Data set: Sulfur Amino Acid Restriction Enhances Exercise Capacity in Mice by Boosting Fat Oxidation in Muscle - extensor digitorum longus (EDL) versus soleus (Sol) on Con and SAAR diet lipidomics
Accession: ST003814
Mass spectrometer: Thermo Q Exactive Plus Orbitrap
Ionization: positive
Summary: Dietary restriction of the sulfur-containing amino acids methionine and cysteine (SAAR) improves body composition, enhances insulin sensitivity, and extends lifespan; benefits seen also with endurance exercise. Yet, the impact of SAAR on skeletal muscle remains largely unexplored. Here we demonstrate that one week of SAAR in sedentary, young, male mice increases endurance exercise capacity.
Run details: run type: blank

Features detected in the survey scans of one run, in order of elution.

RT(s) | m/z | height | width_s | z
460 | 362.253 | 7.0e4 | 7 | -
460 | 291.230 | 6.3e4 | 16 | -
460 | 317.211 | 6.3e4 | 9 | -
460 | 490.279 | 6.2e4 | 7 | -
461 | 343.153 | 2.3e5 | 10 | -
461 | 349.180 | 1.4e5 | 16 | -
461 | 393.308 | 1.2e5 | 9 | -
461 | 707.282 | 1.2e5 | 7 | -
461 | 414.295 | 8.7e4 | 7 | -
461 | 566.317 | 6.9e4 | 16 | -
461 | 658.473 | 6.8e4 | 9 | -
461 | 463.266 | 5.3e4 | 6 | -
461 | 531.408 | 4.4e4 | 7 | -
463 | 503.355 | 1.6e5 | 12 | -
463 | 549.416 | 1.4e5 | 12 | 2
463 | 286.273 | 1.0e5 | 45 | -
463 | 381.109 | 9.8e4 | 7 | -
463 | 614.447 | 9.5e4 | 16 | -
463 | 768.410 | 7.3e4 | 9 | -
463 | 836.494 | 5.6e4 | 9 | -
463 | 395.182 | 4.9e4 | 7 | -
464 | 286.310 | 1.4e5 | 12 | -
464 | 537.339 | 7.8e4 | 6 | -
464 | 771.485 | 7.5e4 | 7 | -
464 | 714.535 | 7.3e4 | 9 | -
464 | 322.271 | 5.1e4 | 6 | -
466 | 512.379 | 1.0e5 | 19 | -
466 | 796.507 | 8.0e4 | 7 | -
466 | 486.415 | 5.5e4 | 96 | -
467 | 256.299 | 1.8e5 | 10 | -
467 | 296.258 | 1.6e5 | 17 | -
467 | 628.362 | 1.5e5 | 12 | 1
467 | 332.315 | 1.5e5 | 12 | -
467 | 752.481 | 1.3e5 | 9 | -
467 | 727.459 | 1.2e5 | 9 | -
467 | 436.341 | 9.2e4 | 175 | -
467 | 384.346 | 8.5e4 | 10 | -
467 | 864.624 | 8.1e4 | 9 | -
467 | 303.231 | 8.0e4 | 13 | -
467 | 544.420 | 7.6e4 | 76 | -
467 | 570.436 | 7.6e4 | 63 | -
467 | 365.304 | 6.5e4 | 50 | -
467 | 498.380 | 6.5e4 | 22 | -
467 | 401.287 | 6.1e4 | 7 | -
467 | 601.470 | 5.2e4 | 6 | -
467 | 610.183 | 4.9e4 | 23 | -
469 | 554.426 | 2.4e5 | 13 | 1
469 | 315.195 | 2.2e5 | 10 | -
469 | 341.352 | 2.2e5 | 10 | -
469 | 608.394 | 1.9e5 | 10 | 1
469 | 321.278 | 1.8e5 | 12 | -
469 | 493.313 | 1.4e5 | 10 | -
469 | 578.436 | 1.4e5 | 12 | -
469 | 379.305 | 1.3e5 | 12 | -
469 | 412.378 | 1.1e5 | 9 | -
469 | 390.227 | 8.2e4 | 16 | -
469 | 261.221 | 4.9e4 | 12 | -
469 | 454.352 | 4.6e4 | 9 | -
470 | 708.455 | 1.6e5 | 10 | -
470 | 820.598 | 1.5e5 | 12 | 1
470 | 426.357 | 1.3e5 | 13 | -
470 | 628.498 | 1.2e5 | 9 | -
470 | 426.393 | 1.1e5 | 10 | -
470 | 340.284 | 6.6e4 | 23 | -
470 | 263.164 | 5.7e4 | 10 | -
470 | 598.467 | 5.2e4 | 46 | -
470 | 568.457 | 4.4e4 | 58 | -
471 | 584.472 | 2.2e5 | 10 | -
471 | 664.429 | 1.8e5 | 10 | -
471 | 394.328 | 1.8e5 | 17 | -
471 | 683.433 | 1.4e5 | 12 | -
471 | 539.414 | 1.3e5 | 10 | -
471 | 516.365 | 1.1e5 | 7 | -
471 | 526.410 | 1.0e5 | 58 | -
471 | 572.451 | 7.4e4 | 41 | -
471 | 293.247 | 5.2e4 | 12 | -
473 | 500.370 | 2.1e5 | 9 | 1
473 | 776.571 | 1.9e5 | 13 | 1
473 | 620.403 | 1.6e5 | 12 | 1
473 | 449.286 | 1.4e5 | 12 | -
473 | 297.082 | 1.2e5 | 10 | -
473 | 313.273 | 1.2e5 | 44 | -
473 | 421.232 | 9.3e4 | 9 | -
473 | 371.100 | 7.9e4 | 9 | -
473 | 594.398 | 5.7e4 | 9 | -
473 | 516.426 | 5.1e4 | 26 | -
474 | 576.376 | 2.1e5 | 12 | -
474 | 639.406 | 1.8e5 | 12 | 1
474 | 472.363 | 1.5e5 | 86 | -
474 | 378.248 | 1.4e5 | 10 | -
474 | 352.305 | 1.2e5 | 12 | -
474 | 385.177 | 1.1e5 | 15 | -
474 | 824.571 | 1.0e5 | 12 | 1
474 | 305.159 | 1.0e5 | 7 | -
474 | 427.304 | 8.8e4 | 13 | -
474 | 357.260 | 7.8e4 | 9 | -
474 | 351.289 | 6.8e4 | 56 | -
474 | 341.268 | 5.6e4 | 12 | -
474 | 570.472 | 5.1e4 | 46 | -
476 | 594.378 | 2.4e5 | 14 | -
476 | 408.367 | 1.8e5 | 12 | -
476 | 780.545 | 1.8e5 | 13 | 1
476 | 420.295 | 1.5e5 | 12 | -
476 | 607.457 | 1.3e5 | 12 | 2
476 | 462.342 | 1.3e5 | 10 | -
476 | 361.985 | 1.2e5 | 10 | -
476 | 363.195 | 1.1e5 | 15 | -
476 | 553.327 | 1.1e5 | 10 | -
476 | 514.410 | 1.0e5 | 80 | -
476 | 419.274 | 1.0e5 | 6 | -
476 | 743.417 | 1.0e5 | 6 | -
476 | 255.964 | 8.4e4 | 172 | -
476 | 450.306 | 7.4e4 | 7 | -
476 | 655.380 | 6.7e4 | 7 | -
476 | 553.494 | 6.5e4 | 7 | -
476 | 374.289 | 6.2e4 | 17 | -
476 | 348.237 | 6.0e4 | 9 | -
476 | 493.280 | 5.5e4 | 7 | -
476 | 653.320 | 5.3e4 | 128 | -
476 | 392.263 | 5.0e4 | 7 | -
476 | 279.192 | 4.7e4 | 12 | -
477 | 354.336 | 1.8e5 | 16 | -
477 | 347.315 | 1.8e5 | 12 | -
477 | 573.462 | 1.6e5 | 12 | 1
477 | 414.357 | 1.4e5 | 17 | -
477 | 364.341 | 1.3e5 | 12 | -
477 | 391.341 | 1.1e5 | 10 | -
477 | 335.125 | 1.0e5 | 9 | -
477 | 273.184 | 9.7e4 | 14 | -
477 | 646.550 | 8.6e4 | 10 | -
477 | 618.519 | 8.2e4 | 10 | -
477 | 468.404 | 7.2e4 | 16 | -
477 | 358.240 | 7.1e4 | 9 | -
477 | 449.254 | 7.0e4 | 6 | -
477 | 423.346 | 6.9e4 | 10 | -
477 | 482.383 | 6.4e4 | 12 | -
477 | 395.315 | 6.4e4 | 33 | -
477 | 631.514 | 6.0e4 | 9 | -
477 | 672.566 | 4.9e4 | 6 | -
477 | 255.231 | 4.6e4 | 31 | -
479 | 555.452 | 1.6e5 | 13 | -
479 | 647.297 | 1.1e5 | 10 | -
479 | 660.566 | 1.0e5 | 12 | -
479 | 405.260 | 9.2e4 | 10 | -
479 | 618.456 | 6.4e4 | 9 | -
479 | 402.284 | 4.4e4 | 32 | -
480 | 678.253 | 1.8e5 | 12 | 1
480 | 313.234 | 1.0e5 | 7 | -
480 | 611.354 | 8.5e4 | 7 | -
480 | 463.389 | 8.0e4 | 7 | -
480 | 878.640 | 7.2e4 | 28 | -
480 | 333.278 | 6.3e4 | 16 | -
480 | 294.211 | 5.7e4 | 39 | -
480 | 482.420 | 4.9e4 | 35 | -
482 | 736.519 | 2.2e5 | 13 | 1
482 | 526.394 | 2.1e5 | 12 | 1
482 | 442.388 | 1.4e5 | 19 | -
482 | 628.462 | 1.1e5 | 31 | -
482 | 291.252 | 9.7e4 | 12 | -
482 | 496.435 | 9.2e4 | 13 | -
482 | 418.331 | 8.8e4 | 9 | -
482 | 297.203 | 7.6e4 | 7 | -
482 | 526.446 | 7.6e4 | 51 | -
482 | 368.315 | 7.2e4 | 78 | -
482 | 271.226 | 6.3e4 | 28 | -
482 | 273.167 | 5.4e4 | 142 | -
482 | 416.263 | 5.0e4 | 126 | -
482 | 403.247 | 4.8e4 | 9 | -
482 | 662.447 | 4.7e4 | 6 | -
482 | 285.205 | 4.6e4 | 7 | -
482 | 488.394 | 4.3e4 | 13 | -
482 | 646.379 | 4.2e4 | 12 | -
482 | 446.274 | 3.9e4 | 105 | -
483 | 579.271 | 2.1e5 | 10 | 1
483 | 636.477 | 1.2e5 | 10 | 2
483 | 321.166 | 1.2e5 | 10 | -
483 | 308.294 | 1.1e5 | 13 | -
483 | 314.268 | 9.8e4 | 34 | -
483 | 419.312 | 9.7e4 | 12 | -
483 | 470.420 | 8.8e4 | 22 | -
483 | 574.431 | 8.7e4 | 12 | -
483 | 370.331 | 8.3e4 | 34 | -
483 | 656.393 | 7.6e4 | 6 | -
483 | 409.330 | 7.2e4 | 21 | -
483 | 529.373 | 7.0e4 | 7 | -
483 | 628.477 | 6.1e4 | 21 | -
483 | 392.313 | 6.1e4 | 20 | -
483 | 507.350 | 6.0e4 | 12 | -
483 | 291.231 | 5.3e4 | 26 | -
483 | 425.289 | 4.2e4 | 12 | -
483 | 616.441 | 4.1e4 | 7 | -
485 | 461.289 | 2.0e5 | 18 | 1
485 | 834.613 | 1.2e5 | 32 | 1
485 | 482.368 | 1.2e5 | 18 | -
485 | 602.347 | 9.8e4 | 9 | -
485 | 345.184 | 9.5e4 | 9 | -
485 | 484.275 | 8.2e4 | 7 | -
485 | 351.325 | 7.4e4 | 12 | -
485 | 333.314 | 6.1e4 | 7 | -
485 | 357.347 | 6.0e4 | 6 | -
485 | 521.308 | 5.3e4 | 9 | -
485 | 346.222 | 4.8e4 | 111 | -
485 | 480.323 | 4.3e4 | 7 | -
485 | 437.346 | 4.3e4 | 6 | -
485 | 428.300 | 3.7e4 | 10 | -
486 | 421.200 | 1.4e5 | 13 | -
486 | 520.305 | 8.9e4 | 12 | -
486 | 356.279 | 6.6e4 | 9 | -
486 | 337.234 | 6.1e4 | 52 | -
486 | 295.190 | 5.2e4 | 9 | -
487 | 790.587 | 2.1e5 | 32 | 1
487 | 670.509 | 1.8e5 | 12 | 1
487 | 393.320 | 9.8e4 | 10 | -
487 | 540.462 | 6.5e4 | 64 | -
487 | 467.373 | 5.2e4 | 12 | -
487 | 540.410 | 5.0e4 | 27 | -
487 | 586.467 | 4.7e4 | 45 | -
487 | 496.384 | 4.6e4 | 10 | -
487 | 449.323 | 4.6e4 | 9 | -
487 | 425.367 | 4.4e4 | 7 | -
487 | 293.247 | 4.3e4 | 19 | -
489 | 707.355 | 1.7e5 | 12 | 1
489 | 530.405 | 1.2e5 | 15 | -
489 | 463.356 | 1.1e5 | 7 | -
489 | 665.499 | 9.0e4 | 10 | -
489 | 297.278 | 8.5e4 | 13 | -
489 | 346.331 | 7.7e4 | 10 | -
489 | 584.452 | 7.0e4 | 65 | -
489 | 558.436 | 6.6e4 | 22 | -
489 | 677.480 | 6.2e4 | 7 | -
489 | 554.477 | 6.1e4 | 94 | -
489 | 363.325 | 4.5e4 | 6 | -
489 | 418.243 | 3.8e4 | 113 | -
490 | 584.437 | 1.1e5 | 13 | -
490 | 485.347 | 8.3e4 | 10 | -
490 | 438.342 | 6.6e4 | 19 | -
490 | 349.310 | 6.5e4 | 18 | -
490 | 421.329 | 5.3e4 | 16 | -
490 | 263.164 | 4.7e4 | 72 | -
490 | 317.208 | 3.8e4 | 6 | -
492 | 435.214 | 1.8e5 | 12 | 1
492 | 458.290 | 1.5e5 | 12 | 1
492 | 512.337 | 7.6e4 | 10 | -
492 | 627.436 | 6.5e4 | 7 | -
492 | 931.636 | 5.8e4 | 10 | 2
492 | 588.447 | 3.9e4 | 13 | -
492 | 385.292 | 3.6e4 | 12 | -
492 | 421.367 | 3.5e4 | 7 | -
492 | 267.232 | 3.5e4 | 13 | -
493 | 272.258 | 1.2e5 | 22 | -
493 | 280.263 | 7.9e4 | 16 | -
493 | 694.520 | 7.2e4 | 7 | 2
493 | 612.426 | 7.1e4 | 6 | 3
493 | 388.342 | 4.2e4 | 6 | -
493 | 546.364 | 4.2e4 | 21 | -
493 | 628.499 | 3.5e4 | 7 | -
495 | 366.321 | 1.8e5 | 10 | -
495 | 358.367 | 1.5e5 | 10 | -
495 | 486.379 | 1.5e5 | 15 | 1
495 | 441.321 | 1.4e5 | 12 | -
495 | 528.426 | 1.1e5 | 46 | -
495 | 909.622 | 1.0e5 | 10 | 2
495 | 542.441 | 7.1e4 | 87 | -
495 | 371.276 | 6.8e4 | 9 | -
495 | 346.271 | 6.7e4 | 12 | -
495 | 325.273 | 3.7e4 | 12 | -
495 | 566.347 | 3.3e4 | 9 | -
495 | 516.426 | 3.0e4 | 13 | -
496 | 887.610 | 1.2e5 | 12 | 2
496 | 728.551 | 9.0e4 | 10 | -
496 | 597.751 | 6.9e4 | 9 | 3
496 | 353.266 | 4.9e4 | 24 | -
496 | 629.473 | 4.5e4 | 6 | -
496 | 418.316 | 3.9e4 | 22 | -
496 | 395.315 | 3.4e4 | 7 | -
498 | 865.596 | 1.5e5 | 10 | 2
498 | 767.412 | 1.5e5 | 10 | 1
498 | 404.242 | 8.6e4 | 18 | -
498 | 540.426 | 7.8e4 | 22 | -
498 | 583.076 | 7.2e4 | 7 | 3
498 | 554.426 | 7.1e4 | 12 | -
498 | 517.371 | 4.8e4 | 6 | -
498 | 487.360 | 3.7e4 | 13 | -
498 | 630.478 | 3.6e4 | 7 | -
498 | 558.421 | 3.0e4 | 16 | -
499 | 762.457 | 2.0e5 | 10 | 1
499 | 387.216 | 1.6e5 | 12 | -
499 | 329.211 | 1.3e5 | 10 | -
499 | 273.097 | 1.1e5 | 7 | -
499 | 309.278 | 1.0e5 | 13 | -
499 | 504.353 | 9.8e4 | 13 | -
499 | 259.154 | 8.6e4 | 9 | -
499 | 269.211 | 6.6e4 | 46 | -
499 | 723.541 | 4.9e4 | 10 | -
499 | 441.188 | 4.6e4 | 9 | -
499 | 291.268 | 4.4e4 | 15 | -
499 | 584.473 | 4.2e4 | 18 | -
499 | 432.259 | 3.5e4 | 9 | -
499 | 534.327 | 3.5e4 | 15 | -
501 | 843.583 | 2.2e5 | 10 | 2
501 | 314.341 | 6.1e4 | 7 | -
501 | 432.274 | 6.0e4 | 9 | -
501 | 568.400 | 5.9e4 | 9 | 3
501 | 486.321 | 4.5e4 | 7 | -
501 | 402.321 | 4.1e4 | 15 | -
501 | 430.352 | 3.8e4 | 33 | -
502 | 821.570 | 2.2e5 | 10 | 2
502 | 419.276 | 2.0e5 | 12 | -
502 | 397.294 | 1.9e5 | 12 | 1
502 | 296.294 | 1.6e5 | 10 | -
502 | 421.340 | 1.5e5 | 9 | -
502 | 305.268 | 1.3e5 | 10 | -
502 | 442.352 | 1.1e5 | 15 | -
502 | 421.352 | 9.7e4 | 19 | -
502 | 496.399 | 9.7e4 | 13 | -
502 | 327.250 | 7.7e4 | 9 | -
502 | 367.320 | 6.4e4 | 31 | -
502 | 500.431 | 5.5e4 | 43 | -
502 | 562.358 | 3.7e4 | 19 | -
502 | 291.195 | 3.6e4 | 21 | -
502 | 598.453 | 3.2e4 | 9 | -
504 | 379.320 | 1.2e5 | 21 | -
504 | 473.344 | 1.1e5 | 10 | -
504 | 371.101 | 9.0e4 | 10 | -
504 | 463.130 | 8.7e4 | 7 | -
504 | 553.725 | 5.6e4 | 9 | 3
504 | 295.172 | 4.1e4 | 6 | -
504 | 280.235 | 3.9e4 | 10 | -
504 | 528.462 | 3.7e4 | 102 | -
505 | 297.242 | 2.2e5 | 13 | -
505 | 495.272 | 2.2e5 | 12 | 1
505 | 516.389 | 1.9e5 | 16 | -
505 | 319.224 | 1.5e5 | 19 | -
505 | 518.347 | 9.8e4 | 12 | -
505 | 333.276 | 9.5e4 | 9 | -
505 | 297.082 | 8.3e4 | 10 | -
505 | 445.120 | 7.3e4 | 7 | -
505 | 451.362 | 7.3e4 | 9 | -
505 | 539.049 | 6.6e4 | 7 | -
505 | 562.403 | 5.6e4 | 12 | -
505 | 508.188 | 5.0e4 | 6 | -
505 | 444.295 | 3.2e4 | 61 | -
505 | 451.303 | 3.2e4 | 9 | -
507 | 473.290 | 2.1e5 | 12 | 1
507 | 788.609 | 1.7e5 | 10 | 1
507 | 251.237 | 7.0e4 | 12 | -
507 | 572.394 | 4.8e4 | 6 | -
507 | 496.384 | 4.6e4 | 13 | -
507 | 252.167 | 3.7e4 | 6 | -
507 | 480.244 | 3.0e4 | 12 | -
508 | 270.315 | 8.5e4 | 12 | -
508 | 330.300 | 8.0e4 | 16 | -
508 | 848.629 | 6.3e4 | 18 | -
508 | 752.562 | 3.7e4 | 7 | -
508 | 291.232 | 3.6e4 | 7 | -
508 | 437.362 | 3.6e4 | 25 | -
508 | 464.285 | 3.0e4 | 55 | -
510 | 697.645 | 6.9e4 | 10 | -
510 | 494.441 | 5.6e4 | 9 | -
510 | 398.326 | 5.1e4 | 12 | -
510 | 556.456 | 4.8e4 | 82 | -
510 | 600.483 | 4.2e4 | 61 | -
510 | 820.499 | 3.7e4 | 6 | -
510 | 542.478 | 3.5e4 | 10 | -
510 | 612.483 | 3.2e4 | 13 | -
510 | 646.379 | 3.2e4 | 37 | -
511 | 370.295 | 2.0e5 | 12 | 1
511 | 319.299 | 1.8e5 | 10 | 1
511 | 415.389 | 1.4e5 | 10 | -
511 | 453.441 | 1.3e5 | 12 | -
511 | 395.356 | 1.2e5 | 22 | -
511 | 452.394 | 9.5e4 | 21 | -
511 | 253.216 | 9.4e4 | 47 | -
511 | 492.368 | 7.2e4 | 9 | -
511 | 399.394 | 7.1e4 | 13 | -
511 | 375.250 | 6.8e4 | 10 | -
511 | 386.363 | 5.8e4 | 7 | -
511 | 440.409 | 5.7e4 | 10 | -
511 | 354.336 | 5.0e4 | 9 | -
511 | 388.393 | 4.8e4 | 6 | -
511 | 261.221 | 4.3e4 | 37 | -
511 | 390.297 | 4.2e4 | 21 | -
511 | 324.326 | 3.9e4 | 9 | -
511 | 390.248 | 3.6e4 | 37 | -
511 | 618.457 | 3.3e4 | 13 | -
511 | 402.284 | 3.0e4 | 63 | -
511 | 302.269 | 2.8e4 | 7 | -
513 | 399.308 | 1.5e5 | 24 | -
513 | 469.436 | 1.4e5 | 12 | 1
513 | 337.967 | 7.4e4 | 144 | -
513 | 287.237 | 6.4e4 | 10 | -
513 | 309.203 | 6.3e4 | 22 | -
513 | 305.284 | 6.1e4 | 12 | -
513 | 363.325 | 5.9e4 | 12 | -
513 | 478.352 | 5.4e4 | 7 | -
513 | 301.216 | 5.1e4 | 18 | -
513 | 452.358 | 5.0e4 | 13 | -
513 | 457.436 | 5.0e4 | 6 | -
513 | 476.431 | 4.8e4 | 18 | -
513 | 335.255 | 4.7e4 | 9 | -
